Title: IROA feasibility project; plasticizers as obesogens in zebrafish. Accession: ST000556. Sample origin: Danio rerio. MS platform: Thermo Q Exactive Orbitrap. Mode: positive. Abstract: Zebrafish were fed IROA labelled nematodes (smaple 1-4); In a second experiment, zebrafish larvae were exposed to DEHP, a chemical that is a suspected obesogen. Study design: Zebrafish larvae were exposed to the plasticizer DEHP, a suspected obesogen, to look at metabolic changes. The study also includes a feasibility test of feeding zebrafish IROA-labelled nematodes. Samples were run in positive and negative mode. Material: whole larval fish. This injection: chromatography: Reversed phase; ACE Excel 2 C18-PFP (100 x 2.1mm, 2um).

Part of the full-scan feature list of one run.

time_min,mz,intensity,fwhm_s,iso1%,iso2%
0.59,127.002,4.3e5,2,-,-
0.59,88.525,3.8e5,3,-,-
0.59,171.959,3.5e5,2,-,-
0.59,97.029,3.4e5,3,-,-
0.62,89.107,7.7e5,3,4,-
0.62,72.081,3.8e5,2,-,-
0.62,133.097,1.6e6,2,5,-
0.62,116.070,5.2e5,2,5,-
0.63,147.112,8.7e6,2,7,-
0.63,130.086,1.3e6,2,6,-
0.63,140.068,1.1e6,4,5,-
0.63,152.947,6.2e5,3,-,-
0.64,169.094,8.7e5,2,6,-
0.64,220.935,6.8e5,2,4,4
0.64,288.921,5.4e5,2,4,4
0.64,82.026,1.4e6,3,3,-
0.64,191.077,5.5e5,2,7,-
0.64,90.977,1.1e7,2,1,-
0.64,226.951,9.8e6,2,4,1
0.64,158.964,6.6e6,2,-,-
0.64,242.924,3.7e6,2,3,7
0.64,362.925,1.1e6,2,5,2
0.64,294.938,1.0e6,2,4,-
0.64,430.913,6.8e5,2,7,2
0.64,310.911,6.0e5,2,5,8
0.64,378.900,5.9e5,2,7,9
0.64,83.022,4.1e5,4,-,-
0.64,446.886,3.9e5,2,7,10
0.65,106.950,1.5e6,2,-,-
0.65,122.924,1.1e6,2,-,-
0.65,174.938,1.1e6,2,3,7
0.65,258.898,7.0e5,2,3,14
0.65,156.042,1.1e6,3,6,-
0.66,178.058,7.0e5,2,6,-
0.66,142.938,4.4e5,1,-,-
0.67,225.064,1.2e6,1,7,7
0.67,209.089,5.3e6,2,7,1
0.67,197.100,5.6e5,1,-,-
0.67,208.083,4.6e5,2,-,-
0.67,213.074,3.7e5,1,-,-
0.67,142.948,3.5e5,2,-,-
0.68,142.550,9.0e5,2,-,-
0.68,151.555,7.7e5,2,11,-
0.68,154.058,6.1e5,2,14,-
0.68,292.198,5.5e5,1,-,-
0.68,156.077,1.1e7,2,7,-
0.68,106.050,5.9e6,2,4,1
0.68,114.060,1.2e6,2,7,-
0.68,76.039,6.6e5,2,-,-
0.68,120.966,6.5e5,2,-,-
0.68,110.071,4.5e5,2,6,-
0.68,142.026,3.7e5,2,-,-
0.68,119.001,3.7e5,2,-,-
0.68,175.118,2.6e7,2,6,-
0.68,133.061,2.1e6,2,4,1
0.68,204.135,1.9e6,2,6,1
0.68,187.108,9.1e5,2,7,2
0.68,285.084,6.3e5,2,7,-
0.68,195.967,5.2e5,3,-,-
0.68,177.957,5.1e5,2,-,-
0.68,132.071,4.8e5,2,-,-
0.69,83.060,1.1e6,5,5,8
0.69,98.984,5.6e6,2,-,-
0.69,126.022,1.5e6,2,2,-
0.70,116.034,3.4e5,3,5,-
0.70,134.044,4.0e6,3,4,1
0.71,147.076,1.5e7,3,6,1
0.71,130.050,4.0e6,4,6,1
0.71,189.160,5.4e5,2,10,-
0.71,169.058,4.9e5,2,6,-
0.71,184.073,3.6e5,2,6,-
0.71,172.956,3.5e5,3,-,-
0.71,106.086,3.4e5,2,5,-
0.72,90.055,2.4e6,3,3,-
0.72,120.065,4.3e6,2,4,1
0.72,203.052,7.9e5,2,8,-
0.72,198.097,7.2e5,2,7,-
0.73,157.169,8.0e5,3,10,-
0.73,102.055,4.9e5,3,-,-
0.73,139.531,6.4e5,2,-,-
0.74,98.512,3.5e5,2,13,6
0.74,148.060,1.4e7,2,6,1
0.74,258.110,7.7e5,2,9,-
0.75,121.072,3.6e5,2,-,-
0.76,166.053,5.4e6,2,5,4
0.76,159.076,3.5e5,2,7,-
0.76,176.103,1.4e6,2,6,-
0.77,120.102,1.1e6,2,6,-
0.77,115.037,4.7e5,2,3,-
0.78,104.528,3.4e5,2,-,-
0.79,104.071,1.4e6,2,5,2
0.79,118.086,3.3e7,2,5,-
0.79,140.068,2.8e6,2,5,-
0.79,257.147,2.4e6,2,11,1
0.79,156.042,6.4e5,5,5,8
0.81,221.186,9.0e5,2,13,-
0.82,104.107,2.6e7,3,6,-
0.82,177.087,3.8e5,3,7,-
0.84,116.070,1.1e7,2,6,-
0.84,272.065,9.5e5,3,21,-
0.88,157.077,4.0e5,3,6,-
0.89,132.077,3.1e7,2,5,-
0.89,135.095,1.9e7,2,4,-
0.89,154.059,7.4e5,3,4,-
0.92,79.018,2.0e6,25,-,-
0.92,114.066,7.0e5,2,6,-
0.94,155.054,1.1e6,2,3,-
0.94,162.112,7.2e5,2,7,-
1.01,203.150,6.5e5,3,8,-
1.07,198.087,5.9e6,2,8,1
1.08,205.070,2.7e6,3,9,1
1.08,151.531,5.6e5,2,10,-
1.08,227.052,4.9e5,2,10,2
1.08,187.060,3.5e5,3,9,-
1.10,72.081,6.6e5,2,4,-
1.11,118.086,1.2e7,2,6,-
1.15,157.035,4.2e6,3,4,9
1.15,179.017,1.2e6,3,4,9
1.15,97.512,6.9e5,3,-,-
1.15,116.005,4.9e5,2,-,-
1.15,79.021,4.1e7,3,2,5
1.15,101.003,9.7e6,4,2,5
1.15,109.019,9.9e5,3,-,-
1.15,162.973,5.1e5,3,3,6
1.19,115.028,1.0e6,3,-,-
1.19,103.520,7.6e5,3,2,3
1.19,174.991,4.8e5,3,5,-
1.30,227.086,3.7e5,3,4,-
1.39,102.034,8.7e5,65,-,-
1.40,182.985,1.4e6,336,-,-
1.40,176.055,6.3e5,3,7,-
1.43,129.052,4.0e5,4,5,-
1.44,174.039,1.8e6,5,6,-
1.45,152.056,1.7e7,3,6,-
1.45,325.088,4.8e5,3,13,-
1.56,123.055,4.6e5,3,7,-
1.63,97.029,6.0e5,3,6,-
1.75,130.050,1.8e6,3,6,-
1.77,169.036,1.4e6,3,5,-
1.83,139.517,4.6e5,4,-,-
1.83,157.528,2.4e6,3,2,2
1.83,125.018,4.4e5,4,-,-
1.83,134.035,6.3e6,4,-,-
1.83,221.036,5.4e6,3,0,2
1.83,216.081,4.6e6,4,0,-
1.83,152.046,3.0e6,4,-,-
1.83,181.043,2.1e6,4,-,-
1.83,199.054,1.3e6,4,-,-
1.83,218.028,1.3e6,3,4,10
1.83,163.033,1.0e6,4,-,-
1.83,145.023,1.0e6,4,-,-
1.84,148.523,3.3e6,4,2,3
1.84,160.031,7.7e5,4,-,-
1.95,139.050,4.4e5,3,7,-
1.97,137.045,7.8e6,3,5,-
1.97,159.028,2.3e6,4,6,-
1.97,295.066,3.7e5,3,13,-
1.98,152.070,5.3e5,4,7,-
2.03,116.053,3.5e5,10,-,-
2.20,132.102,7.2e6,4,7,-
2.20,86.096,5.2e5,4,7,-
2.23,105.037,9.8e5,3,-,-
2.23,119.524,3.3e5,3,-,-
2.35,83.022,3.8e5,38,-,-
2.41,153.040,4.6e5,4,5,-
2.48,142.164,1.6e7,4,6,-
2.48,96.159,8.4e5,4,5,-
2.49,141.158,1.9e6,4,-,-
2.52,132.102,1.2e7,4,7,-
2.52,91.113,2.5e6,4,0,-
2.52,137.119,8.7e5,4,-,-
2.53,138.122,3.5e7,4,-,-
2.53,79.018,2.1e6,371,-,-
2.53,86.096,8.1e5,4,5,-
2.54,141.959,2.3e6,315,-,-
2.57,128.019,4.3e5,305,-,-
2.77,88.023,2.2e6,303,-,-
2.88,139.050,1.1e6,4,6,-
3.06,116.107,1.3e6,6,-,-
3.38,165.054,4.0e5,4,9,-
3.38,188.101,9.9e6,5,3,1
3.38,182.081,3.8e6,4,11,1
3.38,171.075,8.5e5,5,5,-
3.38,142.096,5.4e5,5,2,-
3.55,180.051,7.1e5,5,-,-
4.52,159.969,1.4e6,314,-,-
4.96,139.982,9.1e5,315,-,-
5.00,102.970,5.8e5,219,-,-
5.04,83.022,4.4e5,199,-,-
5.22,84.960,9.3e5,229,-,-
5.31,254.088,3.6e5,7,11,-
5.61,152.071,4.5e5,7,-,-
6.04,90.055,5.1e5,53,-,-
6.09,137.045,5.4e6,3,6,-
6.09,291.069,7.9e5,3,10,2
6.09,269.087,2.4e6,3,11,1
6.23,284.098,1.3e6,2,12,2
6.23,152.056,4.9e5,2,6,-
6.26,156.138,5.6e5,3,10,-
6.27,172.106,3.9e7,3,3,-
6.27,166.086,1.4e7,3,10,1
6.27,126.101,5.3e6,3,2,-
6.27,120.081,2.2e6,3,8,-
6.27,83.060,1.8e6,3,6,-
6.27,171.103,1.5e6,3,-,-
6.29,102.128,5.3e5,12,7,-
6.30,162.998,5.5e5,117,-,-
6.36,137.045,8.2e5,2,5,-
6.39,70.013,8.2e5,55,-,-
6.40,152.056,5.4e5,2,5,-
6.47,157.083,5.9e5,4,7,-
6.52,98.512,1.9e6,241,-,-
6.62,119.049,6.0e5,2,-,-
6.62,107.541,3.6e5,3,-,-
6.62,139.073,1.2e6,3,6,1
6.62,99.080,5.9e5,2,8,-
6.62,116.546,3.7e5,3,-,-
6.63,127.050,6.3e5,2,-,-
6.65,194.118,9.8e5,12,-,-
6.65,217.104,1.6e6,2,8,1
6.65,195.122,1.2e6,2,8,1
6.71,244.128,1.4e6,2,1,1
6.71,236.110,6.4e5,2,17,-
6.77,244.129,2.0e6,2,1,1
6.77,236.110,9.2e5,2,15,1
6.82,135.102,7.3e5,2,6,-
6.82,157.083,6.6e5,2,7,-
6.84,138.091,7.4e5,2,8,-
6.90,122.097,7.5e5,3,9,-
6.90,145.035,3.6e5,178,-,-
6.90,111.044,4.7e5,2,5,-
6.95,238.092,5.6e5,2,11,-
7.00,236.077,8.2e5,2,9,-
7.04,158.961,8.6e5,223,-,-
7.07,239.148,3.8e5,2,11,-
7.07,261.130,3.5e5,2,10,-
7.08,136.073,4.4e5,3,6,-
7.08,114.091,3.2e6,3,7,-
7.08,113.060,4.8e5,2,6,-
7.16,82.537,6.2e5,113,-,-
7.20,99.513,3.4e5,238,-,-
7.33,300.201,3.6e5,2,13,-
7.36,144.982,3.7e5,19,5,46
7.38,150.127,1.5e6,3,12,-
7.39,176.531,6.5e5,2,13,-
7.39,192.138,3.9e5,3,12,-
7.39,296.097,5.1e6,2,12,2
7.39,188.039,3.0e6,2,13,-
7.39,278.089,2.1e6,2,11,2
7.39,236.077,1.8e6,2,9,1
7.39,318.079,1.7e6,2,13,1
7.39,83.061,1.0e6,2,7,-
7.39,197.045,6.2e5,2,13,-
7.39,185.537,4.3e5,2,12,-
7.54,344.226,3.7e5,2,17,-
7.55,122.547,5.7e5,2,-,-
7.55,228.133,4.2e5,2,-,-
7.58,149.117,9.0e5,9,-,-
7.59,171.099,1.4e6,9,8,-
7.60,169.086,3.8e5,2,9,-
7.65,230.097,2.7e6,2,19,-
7.65,132.077,5.5e5,2,-,-
7.65,208.116,9.7e7,2,19,1
7.65,191.089,2.6e7,2,13,-
7.65,207.109,2.9e6,2,-,-
7.65,111.039,2.7e6,4,-,-
7.65,167.012,1.6e6,303,-,-
7.65,190.083,7.9e5,2,-,-
7.65,162.110,6.6e5,2,16,-
7.65,157.063,4.5e5,2,-,-
7.65,147.066,4.2e5,2,-,-
7.65,216.133,2.1e8,2,0,-
7.65,199.108,4.9e7,2,0,1
7.65,215.130,1.9e7,2,-,-
7.65,238.115,5.8e6,2,-,-
7.65,83.060,5.3e6,3,6,-
7.65,205.097,5.0e6,2,13,-
7.65,198.104,4.5e6,2,-,-
7.65,118.086,2.2e6,3,6,-
7.65,217.130,1.4e6,2,-,-
7.65,139.095,1.3e6,2,-,-
7.65,188.070,1.3e6,2,13,-
7.65,423.243,1.2e6,1,20,-
7.65,431.259,1.1e6,2,-,-
7.65,155.090,8.3e5,2,-,-
7.65,141.111,8.3e5,2,-,-
7.65,214.127,7.2e5,2,-,-
7.65,237.113,6.0e5,2,-,-
7.65,126.092,5.9e5,2,-,-
7.65,125.083,3.9e5,2,-,-
7.65,134.093,3.4e5,2,-,-
7.66,220.115,1.5e6,2,20,-
7.66,169.125,1.2e6,2,-,-
7.66,254.089,5.2e5,2,-,-
7.66,170.109,4.3e5,2,-,-
7.66,154.114,3.7e5,2,-,-
7.66,130.966,3.6e5,192,-,-
7.66,228.133,3.2e6,2,-,-
7.66,227.130,3.3e5,2,-,-
7.67,99.531,7.8e6,5,-,-
7.67,198.209,7.2e5,78,28,-
7.68,100.033,5.8e5,4,-,-
7.68,82.537,6.2e5,27,-,-
7.69,132.475,6.1e5,87,-,-
7.79,70.012,1.0e6,118,-,-
7.82,258.143,5.6e5,2,-,-
7.86,158.096,3.4e5,3,14,-
7.86,138.091,1.3e6,3,9,-
7.86,130.159,1.3e6,3,9,-
7.87,209.078,4.5e5,2,8,-
7.87,169.086,3.4e5,3,9,-
7.89,198.107,3.0e7,2,8,1
7.89,83.060,1.8e6,2,7,-
7.89,140.068,9.8e5,45,-,-
7.89,180.070,9.5e5,2,15,-
7.89,168.562,8.9e5,2,13,-
7.94,220.116,4.3e5,2,18,-
7.94,228.133,8.6e5,2,-,-
7.95,92.522,4.2e5,112,-,-
7.96,216.138,4.9e5,2,15,-
8.03,155.118,8.4e5,2,8,-
8.12,220.116,1.9e7,2,17,1
8.12,153.111,3.1e6,2,1,-
8.12,146.093,1.5e6,2,9,-
8.12,217.097,6.9e5,2,20,-
8.12,219.110,6.5e5,2,-,-
8.13,228.133,3.9e7,2,-,-
8.13,227.130,3.5e6,2,-,-
8.13,83.061,3.0e6,2,6,-
8.13,111.039,2.7e6,3,-,-
8.13,79.018,1.0e6,41,-,-
8.13,181.125,7.0e5,2,-,-
8.13,179.110,4.7e5,2,-,-
8.13,229.140,4.6e5,2,-,-
8.13,183.141,3.9e5,2,-,-
8.34,271.115,5.6e5,2,12,-
8.41,295.114,4.0e5,3,14,-
8.44,271.114,6.0e5,2,13,-
8.46,179.110,3.3e5,2,4,-
8.50,88.023,3.8e5,1,-,-
8.50,213.018,4.9e5,3,7,-
8.50,171.992,4.2e5,270,-,-
8.50,116.018,3.9e5,3,-,-
8.51,134.045,3.7e7,2,4,1
8.51,178.035,5.7e6,2,5,1
8.51,256.079,4.6e6,2,9,1
8.51,138.013,4.0e6,3,-,-
8.51,149.521,3.6e6,2,1,2
8.51,116.034,2.3e6,2,4,1
8.51,132.029,1.7e6,2,4,-
8.51,88.039,1.5e6,2,4,-
8.51,160.024,1.4e6,2,7,-
8.51,129.007,9.2e5,3,-,-
8.51,197.008,8.9e5,2,12,-
8.51,74.024,4.4e5,2,-,-
8.51,127.526,4.2e5,2,-,-
8.51,150.023,3.9e5,2,13,-
8.51,200.017,3.6e5,2,6,-
8.51,175.013,3.3e5,2,-,-
8.51,83.060,2.2e6,3,5,-
8.51,88.023,4.3e5,61,-,-
8.53,140.068,6.6e5,88,-,-
8.53,283.115,4.1e5,2,13,-
8.57,157.085,4.6e5,3,10,-
8.57,148.052,3.4e5,2,-,-
8.62,70.012,9.9e5,57,-,-
8.66,271.115,4.7e5,2,15,-
8.67,149.045,3.7e5,7,-,-
8.69,329.156,4.0e5,2,15,-
8.72,167.083,6.9e6,2,6,-
8.72,111.020,1.0e6,139,1,-
8.72,139.052,4.4e5,2,-,-
8.72,189.065,9.9e5,2,-,-
8.74,212.118,4.1e5,2,12,-
8.78,163.133,9.3e6,3,9,1
8.78,180.159,9.9e5,3,9,-
8.78,79.018,7.3e5,13,-,-
8.79,185.115,8.1e6,3,8,1
8.79,208.190,3.8e5,4,11,-
8.79,107.070,1.1e6,3,4,-
8.79,89.060,3.5e5,3,5,-
8.84,329.156,3.5e5,3,15,-
8.93,239.088,8.0e5,3,10,1
8.93,271.115,5.3e5,3,12,2
8.93,217.107,4.2e5,3,11,-
8.95,81.521,3.1e6,78,-,-
8.98,81.521,3.3e6,1,-,-
8.99,110.020,1.5e6,281,-,-
9.01,91.027,1.1e6,330,-,-
9.02,90.526,1.6e7,331,-,-
9.02,92.522,4.2e5,113,-,-
9.03,79.018,6.6e5,23,-,-
9.05,329.156,3.5e5,3,13,-
9.06,81.521,3.2e6,6,-,-
9.09,81.521,3.3e6,15,-,-
9.23,171.101,1.0e6,2,10,-
9.23,155.059,7.1e5,2,16,-
9.23,189.112,5.9e5,2,10,-
9.34,183.078,6.0e5,2,8,-
9.35,79.018,6.5e5,5,-,-
